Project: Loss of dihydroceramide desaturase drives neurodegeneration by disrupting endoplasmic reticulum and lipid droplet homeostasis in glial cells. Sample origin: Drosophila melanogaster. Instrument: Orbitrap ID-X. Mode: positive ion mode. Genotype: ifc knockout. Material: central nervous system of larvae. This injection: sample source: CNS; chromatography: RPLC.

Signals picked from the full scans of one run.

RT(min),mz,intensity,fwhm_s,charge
1.33,576.700,2.2e5,3,-
1.33,324.808,1.9e5,3,-
1.33,644.688,1.7e5,2,-
1.33,578.697,1.6e5,3,-
1.33,510.710,1.6e5,3,-
1.33,566.671,1.5e5,3,-
1.33,380.770,1.5e5,3,-
1.33,646.685,1.4e5,3,-
1.33,384.764,1.4e5,3,-
1.33,464.752,1.3e5,3,-
1.33,636.656,1.3e5,2,-
1.33,271.965,1.3e5,3,-
1.33,568.669,1.2e5,2,-
1.33,506.716,1.1e5,2,-
1.33,574.703,1.1e5,3,-
1.33,524.708,1.0e5,3,-
1.33,326.805,9.8e4,3,-
1.33,548.687,8.5e4,3,-
1.33,626.627,8.2e4,2,-
1.33,694.614,8.1e4,2,-
1.33,468.746,7.7e4,3,-
1.33,522.736,7.7e4,2,-
1.33,580.694,7.3e4,2,-
1.33,444.720,7.2e4,2,-
1.33,480.699,6.9e4,3,-
1.33,512.707,6.8e4,2,-
1.33,564.674,6.6e4,2,-
1.33,570.666,6.2e4,2,-
1.33,752.573,6.2e4,2,-
1.33,762.602,6.2e4,2,-
1.33,652.651,5.7e4,2,-
1.33,642.622,5.7e4,2,-
1.33,706.640,5.6e4,2,-
1.33,306.823,5.4e4,5,-
1.33,618.595,5.1e4,2,-
1.34,450.754,2.5e5,3,-
1.34,332.840,2.5e5,3,-
1.34,334.837,2.5e5,3,-
1.34,530.768,2.4e5,3,-
1.34,242.001,2.4e5,3,-
1.34,394.793,2.2e5,3,-
1.34,516.745,2.2e5,3,-
1.34,472.809,2.2e5,2,-
1.34,556.718,2.1e5,3,-
1.34,584.732,2.1e5,2,-
1.34,448.757,2.0e5,2,-
1.34,712.675,2.0e5,2,-
1.34,462.780,2.0e5,2,-
1.34,496.763,2.0e5,3,-
1.34,264.899,2.0e5,15,-
1.34,520.739,1.9e5,3,-
1.34,466.749,1.9e5,3,-
1.34,266.850,1.9e5,3,-
1.34,588.726,1.9e5,3,-
1.34,790.691,1.8e5,3,-
1.34,264.852,1.8e5,3,-
1.34,452.751,1.7e5,3,-
1.34,408.790,1.7e5,3,-
1.34,498.760,1.7e5,3,-
1.34,656.714,1.7e5,3,-
1.34,406.793,1.6e5,3,-
1.34,652.719,1.6e5,3,-
1.34,476.778,1.6e5,3,-
1.34,474.781,1.6e5,3,-
1.34,720.707,1.5e5,2,-
1.34,322.811,1.5e5,3,-
1.34,414.850,1.5e5,3,-
1.34,714.672,1.5e5,3,-
1.34,780.662,1.3e5,3,-
1.34,724.701,1.3e5,3,-
1.34,702.646,1.3e5,2,-
1.34,486.734,1.2e5,3,-
1.34,546.690,1.2e5,3,-
1.34,704.643,1.2e5,3,-
1.34,428.775,1.1e5,3,-
1.34,634.659,1.1e5,3,-
1.34,848.650,1.1e5,2,-
1.34,772.631,1.0e5,2,-
1.34,642.691,1.0e5,2,-
1.34,534.736,1.0e5,3,-
1.34,788.694,1.0e5,3,-
1.34,542.768,1.0e5,3,-
1.34,770.634,1.0e5,3,-
1.34,559.039,1.0e5,3,-
1.34,582.666,9.5e4,3,-
1.34,682.664,9.3e4,3,-
1.34,782.660,9.3e4,2,-
1.34,336.834,9.0e4,2,-
1.34,850.647,9.0e4,2,-
1.34,710.678,8.9e4,3,-
1.34,838.621,8.4e4,2,-
1.34,532.739,8.3e4,2,-
1.34,258.170,8.3e4,4,-
1.34,650.653,8.2e4,3,-
1.34,778.666,8.2e4,2,-
1.34,856.682,8.1e4,3,-
1.34,692.693,8.1e4,3,-
1.34,569.068,8.0e4,3,-
1.34,558.715,7.9e4,3,-
1.34,840.618,7.4e4,2,-
1.34,590.723,7.4e4,2,-
1.34,523.062,7.4e4,2,-
1.34,544.693,7.3e4,3,-
1.34,318.218,7.2e4,6,-
1.34,299.960,7.2e4,3,-
1.34,826.671,6.9e4,2,-
1.34,522.711,6.8e4,3,-
1.34,210.888,6.6e4,3,-
1.34,830.589,6.6e4,2,-
1.34,526.705,6.5e4,3,-
1.34,490.728,6.5e4,2,-
1.34,680.668,6.5e4,2,-
1.34,674.633,6.4e4,2,-
1.34,549.010,6.4e4,3,-
1.34,672.636,6.2e4,2,-
1.34,928.664,6.0e4,3,-
1.34,648.682,5.9e4,2,-
1.34,300.217,5.7e4,6,-
1.34,716.669,5.5e4,2,-
1.34,974.596,5.3e4,2,-
1.34,908.606,5.2e4,2,-
1.34,700.649,5.1e4,2,-
1.34,627.026,4.9e4,3,-
1.35,458.786,2.9e5,3,-
1.35,740.764,2.7e5,3,-
1.35,662.748,2.7e5,3,-
1.35,732.733,2.7e5,3,-
1.35,246.868,2.6e5,3,-
1.35,290.876,2.5e5,3,-
1.35,722.704,2.3e5,3,-
1.35,566.747,2.2e5,3,-
1.35,564.750,2.2e5,3,-
1.35,426.851,2.2e5,3,-
1.35,416.822,2.2e5,2,-
1.35,438.804,2.2e5,3,-
1.35,404.821,2.1e5,3,-
1.35,800.720,2.1e5,3,-
1.35,730.736,2.1e5,3,-
1.35,274.881,1.9e5,3,-
1.35,666.742,1.9e5,2,-
1.35,608.784,1.9e5,3,-
1.35,598.755,1.8e5,3,-
1.35,484.810,1.7e5,3,-
1.35,540.796,1.6e5,3,-
1.35,508.788,1.5e5,3,-
1.35,798.723,1.4e5,3,-
1.35,370.817,1.4e5,3,-
1.35,440.801,1.3e5,3,-
1.35,486.807,1.3e5,3,-
1.35,360.788,1.3e5,4,-
1.35,554.721,1.3e5,3,-
1.35,418.819,1.3e5,3,-
1.35,276.878,1.2e5,3,-
1.35,858.679,1.2e5,3,-
1.35,220.019,1.1e5,4,-
1.35,632.738,1.1e5,3,-
1.35,241.155,1.1e5,5,-
1.35,372.814,1.0e5,3,-
1.35,926.666,9.9e4,2,-
1.35,792.689,9.7e4,2,-
1.35,768.713,9.5e4,3,-
1.35,860.676,8.8e4,2,-
1.35,450.830,8.7e4,3,-
1.35,744.759,8.5e4,2,-
1.35,544.765,8.4e4,3,-
1.35,432.817,8.0e4,4,-
1.35,760.681,8.0e4,2,-
1.35,660.682,7.9e4,3,-
1.35,916.637,7.8e4,3,-
1.35,554.794,7.7e4,3,-
1.35,280.092,7.7e4,2,-
1.35,994.653,7.3e4,2,-
1.35,568.744,7.3e4,3,-
1.35,490.775,7.3e4,3,-
1.35,622.709,7.2e4,2,-
1.35,870.705,7.1e4,3,-
1.35,500.804,6.8e4,3,-
1.35,292.873,6.7e4,4,-
1.35,385.145,6.6e4,3,-
1.35,346.863,6.5e4,4,-
1.35,268.847,6.1e4,2,-
1.35,769.540,6.0e4,4,-
1.35,670.711,5.8e4,3,-
1.35,618.813,5.6e4,3,-
1.35,281.994,5.6e4,3,-
1.35,207.972,5.5e4,5,-
1.35,996.650,5.3e4,2,-
1.35,742.762,2.9e5,3,-
1.35,584.808,2.7e5,3,-
1.35,294.939,2.5e5,3,-
1.35,448.833,2.4e5,4,-
1.35,300.905,2.4e5,4,-
1.35,574.779,2.4e5,3,-
1.35,506.791,2.2e5,3,-
1.35,810.749,2.1e5,3,-
1.35,380.845,2.0e5,3,-
1.35,576.776,1.9e5,3,-
1.35,284.910,1.8e5,3,-
1.35,808.752,1.8e5,3,-
1.35,314.855,1.8e5,4,-
1.35,494.838,1.7e5,4,-
1.35,820.778,1.6e5,3,-
1.35,868.708,1.6e5,3,-
1.35,436.880,1.5e5,3,-
1.35,657.367,1.4e5,4,1
1.35,642.766,1.4e5,3,-
1.35,433.093,1.3e5,4,-
1.35,734.730,1.3e5,3,-
1.35,866.710,1.3e5,3,-
1.35,676.771,1.3e5,2,-
1.35,634.735,1.2e5,3,-
1.35,355.058,1.1e5,2,-
1.35,778.741,1.0e5,2,-
1.35,770.710,9.7e4,3,-
1.35,644.763,9.6e4,3,-
1.35,562.826,9.0e4,4,-
1.35,482.838,8.6e4,3,-
1.35,518.817,8.5e4,3,-
1.35,828.668,8.2e4,3,-
1.35,934.698,8.0e4,3,-
1.35,550.825,8.0e4,3,-
1.35,802.717,7.7e4,3,-
1.35,206.055,7.0e4,5,-
1.35,712.751,6.9e4,3,-
1.35,702.722,6.9e4,3,-
1.35,1012.714,6.9e4,3,-
1.35,906.684,6.9e4,3,-
1.35,836.700,6.7e4,2,-
1.35,690.696,6.6e4,2,-
1.35,296.009,6.4e4,2,-
1.35,348.835,6.4e4,3,-
1.35,495.241,6.2e4,2,-
1.35,286.907,6.1e4,2,-
1.35,382.843,5.7e4,3,-
1.35,428.848,5.6e4,3,-
1.35,1052.612,5.6e4,2,-
1.35,269.994,5.6e4,2,-
1.35,780.739,5.5e4,3,-
1.35,341.118,5.5e4,2,-
1.35,1002.685,5.3e4,2,-
1.35,756.759,5.0e4,2,-
1.35,226.045,5.0e4,3,-
1.35,896.655,4.9e4,3,-
1.35,214.990,4.4e4,3,-
1.36,702.863,2.8e5,3,-
1.36,679.512,2.8e5,3,1
1.36,458.862,2.1e5,4,-
1.36,818.781,2.1e5,3,-
1.36,752.790,2.0e5,3,-
1.36,390.874,1.8e5,4,-
1.36,526.849,1.8e5,3,-
1.36,828.809,1.6e5,3,-
1.36,363.163,1.5e5,4,-
1.36,886.768,1.5e5,2,-
1.36,770.851,1.4e5,3,-
1.36,876.739,1.4e5,3,-
1.36,878.736,1.3e5,3,-
1.36,652.795,1.3e5,3,-
1.36,504.867,1.3e5,3,-
1.36,594.837,1.2e5,3,-
1.36,896.797,1.2e5,2,-
1.36,552.797,1.1e5,3,-
1.36,936.695,1.1e5,3,-
1.36,944.726,1.1e5,2,-
1.36,946.724,1.0e5,3,-
1.36,954.755,9.9e4,3,-
1.36,710.754,9.9e4,3,-
1.36,888.765,9.8e4,3,-
1.36,586.805,8.8e4,2,-
1.36,700.725,8.5e4,3,-
1.36,451.215,7.6e4,4,-
1.36,788.770,7.5e4,3,-
1.36,1004.682,7.2e4,2,-
1.36,701.393,6.9e4,3,-
1.36,568.792,6.8e4,2,-
1.36,956.753,6.4e4,2,-
1.36,838.697,6.1e4,2,-
1.36,1072.670,5.9e4,2,-
1.36,830.807,5.9e4,2,-
1.36,442.846,5.8e4,4,-
1.36,1022.742,5.5e4,2,-
1.36,637.055,5.4e4,2,-
1.36,309.989,5.2e4,3,-
1.36,446.260,4.5e4,4,-
1.37,319.136,2.0e5,4,-
1.37,407.189,1.3e5,3,-
1.37,838.838,9.8e4,2,-
1.37,720.783,9.4e4,3,-
1.37,846.729,8.7e4,2,-
1.37,762.820,8.6e4,3,-
1.37,964.784,8.2e4,2,-
1.37,374.858,7.2e4,5,-
1.37,662.824,7.2e4,3,-
1.37,565.362,6.5e4,5,-
1.37,336.016,5.7e4,4,-
1.37,402.233,5.4e4,3,-
1.37,906.825,4.9e4,3,-
1.37,510.833,4.9e4,2,-
1.37,562.805,4.7e4,4,-
1.37,613.341,2.2e5,5,1
1.37,275.110,2.1e5,5,-
1.37,232.897,1.3e5,5,-
1.37,225.207,9.0e4,9,-
1.37,210.050,8.0e4,3,-
1.37,696.437,5.4e4,3,-
1.37,428.827,5.3e4,4,-
1.37,582.863,5.2e4,4,-
1.37,249.061,4.9e4,3,-
1.37,632.790,4.1e4,4,-
1.37,564.802,3.9e4,5,-
1.38,242.925,2.0e5,5,-
1.38,360.238,1.7e5,6,1
1.38,248.222,1.2e5,5,-
1.38,585.375,8.9e4,3,1
1.38,436.859,8.4e4,5,-
1.38,652.411,8.0e4,5,1
1.38,514.875,6.4e4,4,-
1.38,500.378,5.8e4,3,-
1.38,630.792,5.4e4,4,-
1.38,640.821,5.3e4,4,-
1.38,708.809,4.3e4,4,-
1.38,490.286,4.2e4,4,-
1.38,564.359,2.4e5,5,-
1.38,608.385,1.5e5,6,1
1.38,301.126,1.5e5,3,-
1.38,446.888,1.1e5,4,-
1.38,257.100,1.1e5,3,-
1.38,526.292,8.3e4,5,-
1.38,231.084,8.1e4,3,-
1.38,572.834,7.4e4,4,-
1.38,338.194,7.0e4,4,-
1.38,378.900,6.7e4,3,-
1.38,368.871,5.1e4,4,-
1.38,379.194,5.0e4,3,-
1.38,415.254,4.4e4,4,-
1.39,350.196,1.3e5,4,1
1.39,371.228,7.1e4,4,-
1.39,504.846,6.8e4,5,-
1.39,247.115,6.1e4,3,-
1.39,234.894,4.2e4,4,-
1.40,388.254,2.3e5,4,1
1.40,291.141,1.2e5,3,-
1.40,270.978,7.9e4,3,-
1.40,477.310,7.1e4,4,-
1.40,494.818,4.9e4,4,-
1.40,310.905,4.2e4,12,-
1.40,585.288,1.8e5,3,1
1.40,335.168,1.3e5,3,-
1.40,286.131,8.8e4,2,-
1.40,260.115,8.6e4,2,-
1.40,673.341,6.4e4,3,-
1.40,229.105,5.8e4,3,-
1.40,395.168,5.3e4,2,-
1.40,203.008,5.1e4,3,-
1.40,216.015,5.0e4,7,-
1.40,338.861,4.9e4,5,-
1.40,351.142,4.5e4,6,-
1.41,240.181,1.9e5,5,-
1.41,327.201,1.2e5,4,-
1.41,256.175,9.3e4,3,-
1.41,328.832,5.2e4,5,-
1.42,497.236,2.9e5,4,1
1.42,541.262,2.5e5,4,1
1.42,629.314,1.3e5,4,1
1.42,286.881,7.7e4,11,-
1.42,332.886,5.7e4,7,-
1.42,260.845,3.9e4,6,-
1.46,385.274,1.4e5,3,-
1.47,384.858,1.0e5,15,-
1.47,280.873,9.3e4,6,-
1.47,768.537,8.6e4,4,1
1.47,255.085,6.7e4,18,-
1.47,400.832,6.2e4,10,-
1.47,442.817,5.9e4,7,-
1.47,504.817,4.7e4,4,-
1.47,338.832,4.1e4,7,-
1.47,316.850,3.9e4,4,-
1.48,275.147,1.9e5,7,1
1.48,291.120,1.5e5,6,-
1.48,303.120,1.3e5,6,1
1.48,231.120,1.2e5,7,-
1.48,303.141,7.7e4,11,-
1.48,319.115,6.1e4,7,-
1.48,335.147,6.0e4,7,-
1.48,356.270,5.9e4,7,1
1.48,247.094,5.6e4,4,-
1.48,499.401,5.0e4,6,1
1.48,458.790,4.3e4,4,-
1.49,378.850,1.0e5,14,-
1.49,567.293,5.6e4,7,1
1.49,533.359,5.2e4,4,1
1.49,498.809,4.8e4,10,-
1.49,348.210,2.4e5,7,-
1.49,782.553,1.3e5,5,1
1.49,513.390,7.8e4,4,1
1.49,611.319,5.8e4,7,1
1.49,258.891,5.6e4,12,-
1.49,236.909,4.9e4,21,-
1.49,319.173,4.7e4,8,-
1.49,278.186,4.5e4,6,-
